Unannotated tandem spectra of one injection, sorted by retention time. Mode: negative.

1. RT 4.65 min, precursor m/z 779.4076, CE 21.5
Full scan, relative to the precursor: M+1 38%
mz|Relative
88.948|667
234.982|475
425.166|1000
616.211|525

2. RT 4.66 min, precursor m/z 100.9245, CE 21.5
mz|Relative
99.924|555
100.903|12
100.924|965
100.932|1000
100.959|9
100.967|9

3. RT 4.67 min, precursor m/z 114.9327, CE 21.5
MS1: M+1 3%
mz|Relative
68.994|218
70.093|51
70.097|186
97.930|100
99.924|675
114.933|1000

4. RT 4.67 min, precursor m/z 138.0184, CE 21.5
mz|Relative
77.008|54
108.020|83
138.018|1000

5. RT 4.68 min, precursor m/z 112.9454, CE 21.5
mz|Relative
68.994|1000

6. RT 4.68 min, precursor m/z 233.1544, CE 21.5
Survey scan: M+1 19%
mz|Relative
56.930|21
60.090|18
66.079|19
83.049|34
210.101|23
233.154|1000

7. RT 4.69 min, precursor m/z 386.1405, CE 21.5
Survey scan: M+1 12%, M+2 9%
mz|Relative
79.003|174
99.924|688
108.853|207
115.919|268
144.922|467
161.917|191
224.803|183
341.144|1000

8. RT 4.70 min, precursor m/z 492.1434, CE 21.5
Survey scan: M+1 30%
mz|Relative
187.028|150
212.910|1000
298.865|150
379.158|755

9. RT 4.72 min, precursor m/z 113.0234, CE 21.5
mz|Relative
68.994|1000

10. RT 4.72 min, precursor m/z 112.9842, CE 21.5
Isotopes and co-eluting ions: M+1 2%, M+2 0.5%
mz|Relative
68.994|1000
112.984|97

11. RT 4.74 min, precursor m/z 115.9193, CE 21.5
mz|Relative
70.290|22
99.924|110
115.919|1000

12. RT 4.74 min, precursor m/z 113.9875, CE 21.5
mz|Relative
68.994|1000
69.998|978
97.930|296
113.988|191

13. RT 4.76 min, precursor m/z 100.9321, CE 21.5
mz|Relative
94.073|8
100.932|1000

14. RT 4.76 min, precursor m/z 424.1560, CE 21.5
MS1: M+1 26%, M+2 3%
mz|Relative
99.924|617
100.932|157
115.919|384
144.922|424
379.158|1000

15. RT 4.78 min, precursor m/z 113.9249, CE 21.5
mz|Relative
68.994|454
69.998|387
97.930|120
113.925|1000

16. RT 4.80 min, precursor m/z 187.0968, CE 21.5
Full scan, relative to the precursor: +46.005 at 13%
mz|Relative
70.888|358
97.930|148
98.938|206
99.924|229
113.925|632
125.096|348
142.896|77
142.928|144
143.898|96
158.893|116
159.893|83
187.097|1000

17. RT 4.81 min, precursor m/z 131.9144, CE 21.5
mz|Relative
69.932|148
99.924|281
100.932|58
115.919|1000

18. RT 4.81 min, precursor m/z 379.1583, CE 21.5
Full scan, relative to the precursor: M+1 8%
mz|Relative
53.079|7
54.049|6
65.069|7
69.032|7
99.924|49
112.950|8
115.919|23
116.927|94
176.991|7
335.168|17
361.149|23
375.127|20
379.158|1000

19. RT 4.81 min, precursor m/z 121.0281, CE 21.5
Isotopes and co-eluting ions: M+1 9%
mz|Relative
71.113|69
71.118|162
71.121|81
79.521|58
80.840|53
85.502|53
102.774|53
103.022|52
121.028|1000

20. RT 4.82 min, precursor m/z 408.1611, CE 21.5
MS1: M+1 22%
mz|Relative
233.103|258
260.326|224
346.161|702
364.172|1000
382.181|872
408.160|489

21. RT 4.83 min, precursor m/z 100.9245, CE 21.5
mz|Relative
65.033|8
71.105|23
100.924|1000

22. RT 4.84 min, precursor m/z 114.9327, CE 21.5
mz|Relative
68.994|201
97.930|74
99.924|731
114.933|1000

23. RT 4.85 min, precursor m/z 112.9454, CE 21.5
mz|Relative
68.994|1000

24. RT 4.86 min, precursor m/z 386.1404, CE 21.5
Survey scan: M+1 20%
mz|Relative
63.945|85
78.038|78
80.115|80
99.924|494
100.932|114
115.919|298
144.923|401
341.142|1000

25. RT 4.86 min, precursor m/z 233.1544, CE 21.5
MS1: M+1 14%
mz|Relative
74.097|23
85.987|20
114.978|24
121.154|21
180.838|22
217.266|26
233.154|1000

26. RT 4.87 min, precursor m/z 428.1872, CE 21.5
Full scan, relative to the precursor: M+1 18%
mz|Relative
99.924|1000
107.923|72
255.040|87
289.055|79
343.320|77

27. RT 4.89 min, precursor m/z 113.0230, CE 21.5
mz|Relative
68.994|1000

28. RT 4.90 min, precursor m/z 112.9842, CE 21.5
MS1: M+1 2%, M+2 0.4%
mz|Relative
68.994|1000
112.984|98

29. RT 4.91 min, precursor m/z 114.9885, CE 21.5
mz|Relative
68.994|259
97.930|96
99.924|1000

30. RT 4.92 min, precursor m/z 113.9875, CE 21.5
mz|Relative
68.994|1000
69.998|940
97.930|152
113.987|184

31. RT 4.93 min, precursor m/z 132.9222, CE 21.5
mz|Relative
100.932|52
115.919|1000
132.922|208

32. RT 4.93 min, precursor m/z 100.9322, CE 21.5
mz|Relative
87.093|7
100.932|1000

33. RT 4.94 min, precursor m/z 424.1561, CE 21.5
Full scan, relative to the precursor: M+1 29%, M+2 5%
mz|Relative
99.924|729
100.932|175
115.919|434
144.922|469
379.158|1000

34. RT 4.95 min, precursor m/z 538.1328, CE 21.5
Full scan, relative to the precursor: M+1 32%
mz|Relative
99.924|1000
199.850|556
200.860|998
379.156|638
421.390|265

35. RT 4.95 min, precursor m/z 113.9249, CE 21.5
mz|Relative
68.994|559
69.998|508
97.930|99
113.925|1000

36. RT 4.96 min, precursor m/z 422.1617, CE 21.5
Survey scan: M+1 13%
mz|Relative
68.008|132
97.930|610
113.925|365
120.094|129
142.928|401
377.163|1000

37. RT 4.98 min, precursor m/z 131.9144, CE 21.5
mz|Relative
69.930|83
69.934|62
99.924|320
100.932|52
115.919|1000

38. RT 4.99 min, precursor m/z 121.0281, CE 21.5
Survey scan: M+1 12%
mz|Relative
56.031|40
69.076|1000
100.924|52
121.028|861

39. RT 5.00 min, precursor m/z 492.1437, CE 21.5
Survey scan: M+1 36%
mz|Relative
101.112|153
137.926|173
145.904|192
177.824|193
212.910|958
267.806|168
298.866|219
372.986|195
379.156|1000

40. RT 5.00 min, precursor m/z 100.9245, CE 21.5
mz|Relative
99.924|490
100.924|951
100.932|1000
100.944|126

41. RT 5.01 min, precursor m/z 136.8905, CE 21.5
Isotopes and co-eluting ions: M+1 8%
mz|Relative
93.033|134
93.044|67
98.098|57
102.030|50
136.891|1000

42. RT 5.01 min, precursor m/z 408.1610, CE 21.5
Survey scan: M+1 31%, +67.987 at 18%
mz|Relative
66.944|244
132.034|340
202.872|282
207.983|309
346.161|427
364.171|1000
382.182|969
408.161|665

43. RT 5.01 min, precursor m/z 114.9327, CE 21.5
mz|Relative
68.994|117
71.049|30
97.930|101
99.924|740
114.933|1000

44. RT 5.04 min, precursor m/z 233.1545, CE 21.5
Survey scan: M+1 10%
mz|Relative
79.043|23
100.077|19
150.804|21
233.154|1000

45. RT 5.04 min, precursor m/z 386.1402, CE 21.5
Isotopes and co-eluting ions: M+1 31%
mz|Relative
51.003|95
52.919|102
70.048|434
70.052|528
99.924|562
100.932|214
115.919|299
144.922|456
194.995|93
341.143|1000

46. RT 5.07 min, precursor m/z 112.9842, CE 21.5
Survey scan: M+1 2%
mz|Relative
68.994|1000
112.984|107

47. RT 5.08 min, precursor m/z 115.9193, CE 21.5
mz|Relative
99.924|105
115.919|1000

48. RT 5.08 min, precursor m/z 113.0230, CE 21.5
mz|Relative
68.994|1000

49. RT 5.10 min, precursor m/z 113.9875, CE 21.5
mz|Relative
61.911|46
68.994|1000
69.998|798
97.930|277
97.999|45
113.988|214

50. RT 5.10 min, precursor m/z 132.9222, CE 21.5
mz|Relative
100.932|53
115.919|1000
116.919|47
132.922|215

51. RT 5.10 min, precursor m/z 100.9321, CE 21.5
mz|Relative
99.924|576
100.924|941
100.932|1000
100.944|151

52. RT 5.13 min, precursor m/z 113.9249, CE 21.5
mz|Relative
68.994|360
69.998|267
95.937|17
97.930|127
111.064|16
113.925|1000

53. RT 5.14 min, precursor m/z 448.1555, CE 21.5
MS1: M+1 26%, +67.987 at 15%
mz|Relative
63.923|186
99.924|760
100.085|148
106.928|168
115.919|336
144.922|608
209.771|176
234.287|173
303.677|183
403.158|1000
404.171|238

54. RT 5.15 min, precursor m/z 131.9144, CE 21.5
mz|Relative
99.924|281
100.932|48
115.919|1000

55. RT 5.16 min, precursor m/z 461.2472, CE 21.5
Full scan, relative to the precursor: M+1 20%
mz|Relative
71.115|321
71.119|232
73.358|136
73.362|118
95.435|107
99.924|1000
103.402|112
118.192|117
150.017|114
275.711|104
282.408|111
341.604|129
409.621|92

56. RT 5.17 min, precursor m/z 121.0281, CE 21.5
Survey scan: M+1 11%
mz|Relative
69.680|66
71.112|73
71.117|188
71.121|91
75.858|59
98.161|67
121.028|1000

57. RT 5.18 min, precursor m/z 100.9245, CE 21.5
mz|Relative
55.917|7
100.924|1000

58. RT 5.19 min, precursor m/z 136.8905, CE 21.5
mz|Relative
93.033|135
93.045|64
95.991|45
136.890|1000

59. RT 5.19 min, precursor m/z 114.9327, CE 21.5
mz|Relative
68.994|113
97.930|101
99.924|699
114.933|1000

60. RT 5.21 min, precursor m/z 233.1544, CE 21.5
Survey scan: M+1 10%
mz|Relative
70.887|23
70.890|122
94.930|25
165.183|22
188.941|34
233.154|1000

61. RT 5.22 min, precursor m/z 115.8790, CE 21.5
mz|Relative
99.924|1000
115.877|68

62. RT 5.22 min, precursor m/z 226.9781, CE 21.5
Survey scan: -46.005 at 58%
mz|Relative
64.501|51
68.994|94
70.317|148
70.321|264
70.502|49
83.578|60
112.026|55
112.984|1000

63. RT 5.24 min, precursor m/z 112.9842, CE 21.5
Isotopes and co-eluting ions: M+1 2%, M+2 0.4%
mz|Relative
68.994|1000
112.984|107

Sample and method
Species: Solanum lycopersicum
Acquired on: Thermo Q Exactive Plus Orbitrap
Sample: extract: isopropanol/chloroform/methanol lipid extraction; treatment: control (no waterlogging); method: C30 reversed phase, negative mode; material: roots; strain: Moneymaker; chromatography: Reversed phase; Thermo Accucore C30 (150 x 2.1mm,2.6um)
Project: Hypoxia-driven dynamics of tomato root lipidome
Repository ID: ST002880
